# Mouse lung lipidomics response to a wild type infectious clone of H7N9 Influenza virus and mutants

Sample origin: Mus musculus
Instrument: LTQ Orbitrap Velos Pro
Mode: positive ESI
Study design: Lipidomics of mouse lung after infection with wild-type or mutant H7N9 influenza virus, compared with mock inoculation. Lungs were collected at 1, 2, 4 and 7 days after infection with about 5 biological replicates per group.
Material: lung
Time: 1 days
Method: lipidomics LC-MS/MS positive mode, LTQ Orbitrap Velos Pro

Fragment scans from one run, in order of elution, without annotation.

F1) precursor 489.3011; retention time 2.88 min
377.1760 100
376.1732 65
433.2393 19
320.1105 17
321.1125 16
375.1677 9
319.1060 7
432.2374 4
420.7470 2
415.1868 2
362.6874 2
95.0827 2

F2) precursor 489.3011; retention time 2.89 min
433.2978 100
432.3405 30
377.2023 11
376.2117 7
431.3857 3
471.2827 1

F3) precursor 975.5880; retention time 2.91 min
488.2931 100
375.1459 61
487.2585 57
376.1575 54
432.2149 54
489.3744 53
431.2466 42
377.1486 20
433.2257 18
319.0328 8
320.0642 6
957.5004 5
263.0085 4
943.4126 3
888.6075 2
490.6664 2
263.9029 2
321.0928 2

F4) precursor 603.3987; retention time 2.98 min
545.3549 100
361.2502 42
269.1704 32
287.2070 28
585.3082 25
317.0360 10
441.2531 7
335.1567 4
386.2823 3
540.2613 3
449.3433 3
558.3799 3
343.2711 2
299.0220 2
586.3068 2
203.1624 2
189.0907 1
487.3191 1

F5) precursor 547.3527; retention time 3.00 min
487.3044 100
502.3301 27
488.4338 25
529.3399 17
530.3855 8
491.2379 5
501.3746 4
341.1857 3
449.3257 3
455.2783 3
489.3751 3
484.4290 3
422.3234 2
485.5594 2
362.3664 2
515.3927 2
375.2322 2
295.1292 2

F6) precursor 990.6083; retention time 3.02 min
972.8560 100
927.7745 35
972.0759 35
431.3985 34
973.7957 31
930.6887 30
934.4629 23
898.3765 21
897.3406 21
303.2289 19
899.6544 18
692.4744 18
376.1781 17
944.9487 16
969.3580 16
660.7551 16
481.6796 14
955.7375 14

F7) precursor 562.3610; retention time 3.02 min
375.1697 100
431.2313 45
487.2954 12
319.1037 7
201.8231 7
134.0754 7
498.7526 7
359.0903 6
122.1527 6

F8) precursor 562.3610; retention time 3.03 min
487.2285 100
544.3565 42
517.3320 23
545.3499 15
553.5728 12
485.4355 9
488.2296 9
499.2033 9
433.2605 8
516.3486 8
471.2967 7
431.2205 6
518.2910 6
461.2689 5
437.4285 5
530.3513 5
489.3548 5
481.3168 4

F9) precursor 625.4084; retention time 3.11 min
607.5140 100
440.3733 89
608.4846 30
606.8681 28
339.2879 24
562.4844 12
439.5044 11
589.3615 10
313.3008 10
565.5641 9
569.3945 9
580.3734 8
581.4576 8
523.2613 7
579.6569 7
593.2671 7
519.2910 7
506.2521 7

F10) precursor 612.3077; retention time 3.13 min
375.1702 100
319.1078 21
431.2326 14
285.0081 4
357.0646 4
287.0048 3
126.0211 3
221.0830 3
184.0722 3
263.0457 2
355.0671 2
149.0440 2
123.0548 2
356.0691 2
286.0071 1
301.0586 1
239.0945 1
402.9775 1

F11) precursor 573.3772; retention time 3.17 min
555.3243 100
556.4955 47
528.4637 22
564.9662 19
481.2554 19
499.3773 17
538.3879 17
513.4545 15
510.5248 13
492.4102 13
487.4122 10
529.2968 8
537.4679 8
539.4920 7
515.4868 7
530.2638 7
509.8606 7
511.4752 6

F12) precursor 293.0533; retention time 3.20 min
261.0237 100
215.0591 96
275.0927 61
197.0704 40
243.0222 15
215.7710 5
228.9962 1
167.0665 1

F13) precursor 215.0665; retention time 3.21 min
119.0184 100
101.0434 22
83.0678 16
164.9673 13
97.0055 10
197.0312 5
71.0496 5
182.9775 4
184.9658 4
137.0357 3
172.0374 2

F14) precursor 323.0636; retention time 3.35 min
305.1628 100
245.0767 84
291.0212 80
240.9554 51
197.1352 29
227.0735 29
256.9939 26
273.0923 17
277.2977 17
278.1477 15
306.1630 15
263.0792 10
203.0119 10
287.2460 10
145.0418 10
292.9610 8
193.0901 8
265.1157 8

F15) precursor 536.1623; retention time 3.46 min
299.0600 100
281.0495 77
149.0439 54
415.0343 44
344.9741 23
359.0261 14
167.0543 14
221.0828 12
223.0619 12
341.0151 10
239.0934 6
326.9627 5
147.0646 4
225.0415 4
355.0674 3
283.0287 2
503.1049 2
476.8730 1

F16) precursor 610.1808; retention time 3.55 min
355.0675 100
285.0078 30
221.0827 29
299.0601 18
149.0439 15
281.0495 15
239.0931 13
400.9821 12
415.0336 9
418.9924 7
344.9740 5
266.9976 4
167.0546 3
225.0409 2
489.0534 2
326.9649 2
268.9756 2
373.0728 1

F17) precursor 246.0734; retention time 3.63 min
203.0312 100
246.0733 66
186.0525 15
201.0156 9
158.0213 8

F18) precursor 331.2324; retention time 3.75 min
185.0905 100
199.0774 20
256.1600 12
187.0923 8
274.1546 6
288.1403 3
253.0033 2
299.1695 1
116.0187 1

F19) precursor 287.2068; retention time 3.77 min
287.2061 100
177.0664 25
255.1800 14
155.1169 10
270.1797 1
116.0701 1
97.0044 1
224.9646 1
160.9754 1
205.0473 1
172.1433 1

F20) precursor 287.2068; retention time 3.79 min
255.1468 100
176.9986 93
184.1151 37
269.1182 33
270.1248 27
227.0174 15
155.0222 12
287.2043 10
187.1506 8
242.2204 7
222.9711 6
256.1800 6
189.0630 5
154.1145 4
245.0807 4
143.1021 4
125.1332 4
271.1009 4

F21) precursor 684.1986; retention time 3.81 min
359.0264 100
341.0157 69
149.0439 54
285.0079 48
225.0416 44
221.0827 38
355.0680 30
299.0596 20
281.0496 20
400.9816 14
239.0939 14
167.0540 13
324.9852 10
418.9933 7
266.9972 7
223.0614 6
429.0875 5
342.9940 4

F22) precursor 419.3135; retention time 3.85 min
275.0173 100
127.0385 60
320.1529 41
293.2043 37
85.0594 19
148.9607 14
401.1812 14
374.2790 7
265.2244 6
402.1216 6
387.2142 5
296.7959 4
275.8347 3
376.3555 3
363.0751 3
375.1839 3
359.2310 3
361.2313 3

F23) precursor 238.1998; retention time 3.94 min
116.9674 100
196.0387 66
117.9709 52
221.1643 29
195.0358 26
153.0268 24
134.9780 24
156.1368 21
220.1298 20
128.1065 19
181.1311 18
128.1604 12
196.0055 12
171.0196 11

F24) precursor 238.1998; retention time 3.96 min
193.1212 100
220.2135 22
221.0976 15
196.1045 13
194.9820 7
180.2344 5
196.9746 4
206.0724 4
192.2057 2
154.0937 2
135.1254 2
169.1967 2
222.1133 1
176.9070 1
210.0915 1
161.1724 1
138.1054 1
127.0428 1

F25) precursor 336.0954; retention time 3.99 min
204.1230 100
213.0506 41
259.0114 41
291.0374 33
136.0609 9
195.0402 5
148.0612 5
318.2075 2
319.2383 2
326.9614 2
300.2247 1
234.0506 1
187.2032 1
245.8099 1
332.9557 1
274.1517 1

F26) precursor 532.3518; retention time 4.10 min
375.1694 100
431.2317 82
487.2947 30
319.1066 8
133.0848 5
433.4286 3
108.0055 3
104.9610 2
160.9420 2
370.2967 2
227.1367 2
391.3951 2
314.3322 2
358.3514 2
391.3644 2

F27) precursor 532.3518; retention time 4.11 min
487.2660 100
431.2372 23
515.3642 12
514.3749 5
469.3062 3
375.2295 2
411.2881 1
451.4915 1

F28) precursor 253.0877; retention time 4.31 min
235.1699 100
195.1094 25
217.2742 18
211.1310 15
193.1779 14
183.0890 8
197.2211 7
175.1469 7
177.0602 6
153.1114 6
147.1230 6
236.1861 5
141.1160 4
155.1876 4
139.1344 3
111.1109 3
225.2297 3
179.1950 3

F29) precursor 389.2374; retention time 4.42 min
288.1939 100
199.1949 21
371.2296 13
243.1704 12
357.2087 12
185.2124 9
314.2552 8
344.2983 8
372.3592 6
326.1847 6
116.0841 5
287.1799 4
300.2716 3
274.2249 3
187.2003 3
325.2438 3
346.3544 2
289.2308 2

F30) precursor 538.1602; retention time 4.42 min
149.0440 100
301.0572 84
299.0599 66
283.0468 60
281.0496 57
346.9716 42
300.0608 33
282.0499 30
417.0325 29
167.0544 24
151.0406 23
344.9739 21
221.0822 14
328.9626 13
361.0234 11
343.0113 10
150.0424 10
345.9725 8
